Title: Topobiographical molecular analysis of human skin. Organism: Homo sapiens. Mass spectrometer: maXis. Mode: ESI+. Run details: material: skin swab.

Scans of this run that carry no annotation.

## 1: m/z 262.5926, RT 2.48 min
109.064 0.16, 111.045 0.16
120.081 0.15, 121.098 0.14
132.054 0.14, 133.100 0.14
134.076 0.17, 145.103 0.23
157.057 0.14, 170.114 0.16
172.085 0.20, 175.076 0.23
193.082 0.28, 193.098 0.31
227.072 0.22, 229.122 0.23
235.130 0.16, 244.164 0.29
247.132 0.20, 251.083 1.00
252.081 0.19, 260.090 0.39

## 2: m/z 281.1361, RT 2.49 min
99.042 0.04, 105.064 0.04
123.083 0.04, 147.090 0.04
195.101 0.04, 201.124 0.06
207.140 0.04, 212.030 0.04
221.071 0.05, 227.072 0.04
229.094 0.04, 229.121 0.07
239.083 0.04, 248.811 0.04
251.128 0.04, 265.104 0.04
265.139 0.24, 266.141 0.06
279.088 0.06, 279.121 0.10
279.155 0.06, 281.135 1.00

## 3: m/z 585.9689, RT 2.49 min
110.069 0.10, 129.101 0.06
186.122 0.08, 190.086 0.07
215.096 0.07, 217.076 0.07
225.097 0.07, 226.119 0.08
281.141 0.07, 283.154 0.09
284.154 0.11, 297.157 0.07
298.139 0.08, 323.138 0.08
365.138 0.07, 369.187 0.09
458.229 0.07, 480.217 0.07
481.737 0.08, 558.303 0.07
583.310 0.07, 585.969 1.00

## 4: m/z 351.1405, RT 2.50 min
106.988 0.06, 107.087 0.05
129.093 0.05, 133.038 0.06
174.056 0.05, 193.138 0.06
200.074 0.06, 205.085 0.06
205.116 0.07, 209.078 0.09
209.111 0.10, 214.056 0.05
219.082 0.06, 234.107 0.06
235.106 0.06, 240.040 0.06
245.090 0.06, 267.082 0.06
269.172 0.05, 287.078 0.06
349.123 0.10, 351.141 1.00

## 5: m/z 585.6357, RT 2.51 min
106.046 0.09, 153.045 0.09
186.122 0.15, 217.082 0.19
267.152 0.16, 268.160 0.16
269.130 0.13, 281.083 0.11
281.130 0.15, 283.148 0.16
297.070 0.09, 323.146 0.29
325.166 0.19, 337.107 0.11
343.149 0.12, 365.130 0.16
383.081 0.11, 421.661 0.11
513.967 0.10, 580.318 0.11
583.213 0.11, 585.634 1.00

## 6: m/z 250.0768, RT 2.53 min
105.036 0.36, 107.086 0.21
130.042 0.21, 140.020 0.20
145.095 0.21, 149.094 0.29
149.134 0.19, 151.037 0.21
158.053 0.20, 173.071 0.19
173.127 0.35, 183.061 0.22
184.052 0.22, 191.140 0.28
193.058 0.22, 207.140 0.24
213.019 0.21, 215.105 0.20
216.033 0.22, 242.123 0.20
248.165 0.22, 250.073 1.00

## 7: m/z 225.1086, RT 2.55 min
95.083 0.06, 105.072 0.08
108.091 0.07, 113.024 0.10
115.052 0.08, 119.085 0.09
125.028 0.07, 125.100 0.08
126.026 0.08, 133.095 0.07
137.098 0.11, 150.027 0.07
164.068 0.27, 178.085 0.17
179.107 0.08, 191.140 0.07
207.100 0.21, 207.137 0.18
209.154 0.14, 221.061 0.07
223.124 0.13, 225.107 1.00

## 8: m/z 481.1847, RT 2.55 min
122.036 0.14, 137.058 0.84
138.059 0.18, 178.075 0.11
179.069 0.12, 194.067 0.17
204.119 0.13, 237.091 0.15
239.119 0.21, 270.099 0.12
277.111 0.12, 279.120 0.12
279.166 0.12, 281.133 0.14
285.112 0.14, 297.113 0.25
309.107 0.11, 315.120 1.00
316.124 0.33, 327.122 0.12
337.101 0.17, 338.110 0.14

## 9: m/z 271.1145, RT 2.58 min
91.053 0.05, 94.071 0.05
120.081 0.06, 125.059 0.07
139.056 0.05, 149.064 0.05
153.081 0.05, 165.086 0.06
166.135 0.05, 169.061 0.10
173.055 0.06, 179.072 0.06
181.036 0.05, 195.100 0.07
195.130 0.10, 210.115 0.06
221.053 0.06, 233.009 0.06
237.107 0.06, 242.092 0.09
253.088 0.05, 271.113 1.00

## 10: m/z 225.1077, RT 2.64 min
99.043 0.29, 100.045 0.09
109.099 0.09, 123.079 0.16
127.074 0.10, 127.112 0.20
133.098 0.08, 146.061 0.11
161.092 0.09, 173.131 0.14
190.086 0.08, 191.140 0.14
205.115 0.09, 207.097 0.08
207.137 0.30, 209.086 0.09
209.118 0.13, 209.153 1.00
210.153 0.10, 211.093 0.08
223.094 0.10, 225.110 0.36

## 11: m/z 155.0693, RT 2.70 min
107.046 0.06, 109.100 0.04
110.070 0.05, 111.043 0.08
112.929 0.05, 113.058 0.12
115.039 0.06, 122.054 0.05
124.046 0.13, 127.075 0.17
133.049 0.16, 137.032 0.06
137.056 0.08, 146.038 0.17
155.069 1.00

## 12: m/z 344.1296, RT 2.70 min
105.031 0.26, 106.034 0.04
127.003 0.03, 151.073 0.03
155.068 0.04, 163.027 0.03
163.074 0.66, 164.078 0.09
173.078 0.03, 181.049 0.07
213.156 0.03, 214.066 0.09
223.070 0.03, 229.079 0.03
236.079 1.00, 237.080 0.09
238.072 0.03, 272.126 0.03
273.063 0.05, 309.204 0.03
325.092 0.06, 326.089 0.03
